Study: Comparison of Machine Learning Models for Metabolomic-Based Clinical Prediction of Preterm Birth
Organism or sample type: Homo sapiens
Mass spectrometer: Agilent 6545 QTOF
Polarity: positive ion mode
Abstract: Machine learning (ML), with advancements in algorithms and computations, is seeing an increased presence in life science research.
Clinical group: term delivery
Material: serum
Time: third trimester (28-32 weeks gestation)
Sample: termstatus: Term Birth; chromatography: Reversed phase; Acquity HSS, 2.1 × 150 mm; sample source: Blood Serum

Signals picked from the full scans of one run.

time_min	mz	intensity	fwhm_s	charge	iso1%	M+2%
1.27	128.106	9.4e2	4	-	-	-
1.27	247.129	9.1e2	4	-	-	-
1.27	381.134	8.8e2	3	-	-	-
1.27	348.163	8.7e2	2	-	-	-
1.27	386.200	8.7e2	2	-	-	-
1.27	450.193	8.6e2	2	-	-	-
1.27	204.086	8.5e2	3	-	-	-
1.27	282.118	8.1e2	5	-	-	-
1.27	230.111	7.8e2	3	-	-	-
1.27	56.049	7.8e2	3	-	-	-
1.27	217.154	7.6e2	4	-	-	-
1.27	142.122	7.3e2	5	-	-	-
1.27	278.157	7.1e2	5	-	-	-
1.27	323.168	7.0e2	4	-	-	-
1.27	198.112	4.6e3	4	-	-	-
1.27	344.132	4.1e3	3	1	16	-
1.27	160.106	4.0e3	4	-	-	-
1.27	153.064	3.9e3	7	-	-	-
1.27	297.179	3.3e3	3	1	21	-
1.27	208.153	3.1e3	4	-	-	-
1.27	260.112	3.0e3	3	-	-	-
1.27	244.127	3.0e3	3	-	-	-
1.27	114.091	2.6e3	3	-	-	-
1.27	215.138	2.5e3	4	-	-	-
1.27	204.123	2.4e3	4	-	-	-
1.27	152.069	2.3e3	6	-	-	-
1.27	231.046	1.9e3	4	-	-	-
1.27	287.649	1.9e3	4	-	-	-
1.27	102.055	1.9e3	4	-	-	-
1.27	188.092	1.8e3	6	-	-	-
1.27	100.075	1.7e3	3	-	-	-
1.27	305.083	1.6e3	3	-	-	-
1.27	227.138	1.6e3	3	-	-	-
1.27	184.107	1.6e3	4	-	-	-
1.27	172.132	1.5e3	4	-	-	-
1.27	201.122	1.4e3	3	-	-	-
1.27	326.122	1.3e3	3	-	-	-
1.27	206.138	1.3e3	4	-	-	-
1.27	263.108	1.3e3	5	-	-	-
1.27	206.102	1.2e3	3	-	-	-
1.27	125.071	1.2e3	5	-	-	-
1.27	174.077	1.2e3	4	-	-	-
1.27	231.141	1.2e3	4	-	-	-
1.27	246.098	1.2e3	4	-	-	-
1.27	222.131	1.1e3	4	-	-	-
1.27	467.056	1.1e3	3	-	-	-
1.27	308.132	1.1e3	4	-	-	-
1.27	122.096	1.1e3	5	-	-	-
1.27	260.042	9.2e2	5	-	-	-
1.27	245.063	8.8e2	6	-	-	-
1.27	181.099	8.7e2	4	-	-	-
1.27	309.175	8.6e2	2	-	-	-
1.27	211.107	8.6e2	4	-	-	-
1.27	275.072	8.5e2	4	-	-	-
1.27	174.991	8.4e2	8	-	-	-
1.27	94.040	8.2e2	3	-	-	-
1.27	155.081	7.4e2	4	-	-	-
1.27	240.169	7.2e2	4	-	-	-
1.28	226.106	4.2e3	4	-	-	-
1.28	110.059	3.7e3	5	-	-	-
1.28	299.028	3.6e3	5	-	-	-
1.28	180.101	3.5e3	5	-	-	-
1.28	232.117	3.4e3	5	-	-	-
1.28	174.149	3.0e3	8	-	-	-
1.28	214.107	2.7e3	3	-	-	-
1.28	237.000	1.5e3	6	-	-	-
1.28	176.127	1.4e3	4	-	-	-
1.28	230.137	1.2e3	3	-	-	-
1.28	126.065	1.1e3	3	-	-	-
1.28	212.999	1.1e3	5	-	-	-
1.28	102.091	9.1e2	4	-	-	-
1.28	234.132	7.9e2	4	-	-	-
1.28	248.112	7.9e2	4	-	-	-
1.28	178.086	7.7e2	4	-	-	-
1.28	290.085	7.6e2	4	-	-	-
1.28	200.054	7.4e2	4	-	-	-
1.28	212.127	6.9e2	4	-	-	-
1.28	225.122	6.9e2	5	-	-	-
1.28	221.032	3.6e3	8	-	-	-
1.28	241.154	2.7e3	7	1	22	-
1.28	233.099	2.0e3	6	-	-	-
1.28	210.111	1.4e3	5	-	-	-
1.28	157.097	1.0e3	4	-	-	-
1.28	223.106	9.1e2	9	-	-	-
1.28	323.027	7.8e2	5	-	-	-
1.28	226.045	7.7e2	6	-	-	-
1.28	168.101	7.7e2	4	-	-	-
1.29	276.143	3.5e3	5	1	15	-
1.29	184.057	2.1e3	8	-	-	-
1.29	326.242	1.2e3	5	-	-	-
1.29	316.136	1.0e3	6	-	-	-
1.29	162.017	9.5e2	8	-	-	-
1.29	305.120	9.1e2	7	-	-	-
1.29	254.099	7.1e2	8	-	-	-
1.29	245.099	5.1e3	11	-	-	-
1.29	209.089	2.6e3	7	-	-	-
1.29	89.070	2.0e3	5	-	-	-
1.29	172.040	1.8e3	6	-	-	-
1.29	175.048	1.3e3	9	-	-	-
1.29	276.215	1.1e3	16	-	-	-
1.29	139.075	1.1e3	8	-	-	-
1.29	111.054	8.4e2	6	-	-	-
1.29	235.996	7.7e2	7	-	-	-
1.29	117.054	6.9e2	6	-	-	-
1.30	138.052	4.4e3	8	-	-	-
1.30	150.018	3.5e3	7	-	-	-
1.30	176.549	1.5e3	7	-	-	-
1.30	185.041	1.1e3	6	-	-	-
1.30	126.026	7.0e2	9	-	-	-
1.30	130.525	6.7e2	7	-	-	-
1.31	326.991	8.7e2	4	-	-	-
1.31	207.044	8.4e2	6	-	-	-
1.31	226.068	8.9e2	7	-	-	-
1.31	193.974	7.8e2	7	-	-	-
1.32	244.993	5.1e3	8	1	6	-
1.32	143.032	2.1e3	8	-	-	-
1.33	234.999	7.0e2	6	-	-	-
1.33	175.108	1.7e3	8	-	-	-
1.33	357.006	1.0e3	7	-	-	-
1.34	242.138	7.3e2	10	-	-	-
1.34	159.062	3.4e3	6	-	-	-
1.34	260.965	9.2e2	13	-	-	-
1.35	131.929	7.5e2	16	-	-	-
1.39	259.024	1.7e3	14	-	-	-
1.40	213.036	1.8e3	7	-	-	-
1.40	115.075	6.8e2	7	-	-	-
1.40	112.530	3.8e3	16	-	-	-
1.41	186.037	9.5e2	5	-	-	-
1.41	69.069	6.8e2	5	-	-	-
1.42	161.029	8.9e2	12	-	-	-
1.42	269.053	4.4e3	25	1	9	-
1.45	311.065	8.6e2	6	-	-	-
1.45	64.977	6.8e2	14	-	-	-
1.46	241.068	1.5e3	7	-	-	-
1.46	158.051	1.2e3	7	-	-	-
1.47	120.014	6.7e2	15	-	-	-
1.47	188.000	2.1e3	17	-	-	-
1.47	379.051	9.7e2	4	-	-	-
1.48	94.504	1.3e3	12	-	-	-
1.48	133.535	8.8e2	5	-	-	-
1.48	179.117	6.7e2	8	-	-	-
1.48	201.072	3.3e3	17	-	-	-
1.48	117.054	2.0e3	5	-	-	-
1.48	172.062	1.5e3	17	-	-	-
1.48	231.041	1.2e3	6	-	-	-
1.48	219.017	1.0e3	5	-	-	-
1.49	244.083	1.4e3	13	-	-	-
1.49	154.122	7.6e2	5	-	-	-
1.49	139.979	8.5e2	15	-	-	-
1.49	211.068	7.6e2	8	-	-	-
1.50	224.127	7.9e2	6	-	-	-
1.50	85.498	7.7e2	21	-	-	-
1.51	175.059	1.5e3	5	-	-	-
1.51	162.997	1.2e3	5	-	-	-
1.51	162.036	7.9e2	5	-	-	-
1.52	228.084	4.1e3	8	-	-	-
1.52	249.027	2.0e3	5	-	-	-
1.52	143.118	1.9e3	6	-	-	-
1.52	265.000	8.4e2	5	-	-	-
1.52	208.058	8.2e2	6	-	-	-
1.52	237.034	8.2e2	6	-	-	-
1.53	213.123	2.9e3	7	1	12	-
1.53	176.029	1.3e3	5	-	-	-
1.54	201.030	2.3e3	5	-	-	-
1.54	327.190	1.4e3	8	-	-	-
1.54	250.104	4.3e3	4	1	14	-
1.54	179.048	9.2e2	3	-	-	-
1.54	228.122	8.2e2	6	-	-	-
1.55	316.135	2.7e3	6	1	17	-
1.55	291.069	2.2e3	5	1	14	-
1.55	269.185	1.5e3	5	-	-	-
1.56	393.188	7.5e2	3	-	-	-
1.57	176.066	4.5e3	6	1	8	-
1.57	154.084	2.7e3	5	-	-	-
1.57	242.099	1.5e3	10	-	-	-
1.57	217.154	1.2e3	4	-	-	-
1.57	365.140	1.2e3	7	1	40	-
1.58	128.070	3.9e3	6	1	9	-
1.58	262.096	1.9e3	6	1	13	-
1.58	262.059	1.2e3	7	-	-	-
1.58	354.142	9.4e2	6	-	-	-
1.58	87.063	9.1e2	6	-	-	-
1.58	163.047	3.8e3	6	1	9	-
1.58	109.076	2.1e3	5	-	-	-
1.60	170.012	6.8e2	7	-	-	-
1.60	148.096	8.1e2	6	-	-	-
1.60	108.530	7.6e2	7	-	-	-
1.61	170.078	1.7e3	7	-	-	-
1.61	298.175	7.3e2	6	-	-	-
1.62	258.095	1.3e3	6	-	-	-
1.62	260.112	6.8e2	6	-	-	-
1.63	138.052	3.4e3	6	-	-	-
1.63	232.129	2.9e3	6	1	11	-
1.63	98.060	1.6e3	6	-	-	-
1.64	136.039	1.2e3	6	-	-	-
1.64	252.089	1.0e3	9	-	-	-
1.64	286.043	1.0e3	38	-	-	-
1.64	167.079	1.0e3	14	-	-	-
1.64	190.107	9.2e2	6	-	-	-
1.65	234.133	9.0e2	10	-	-	-
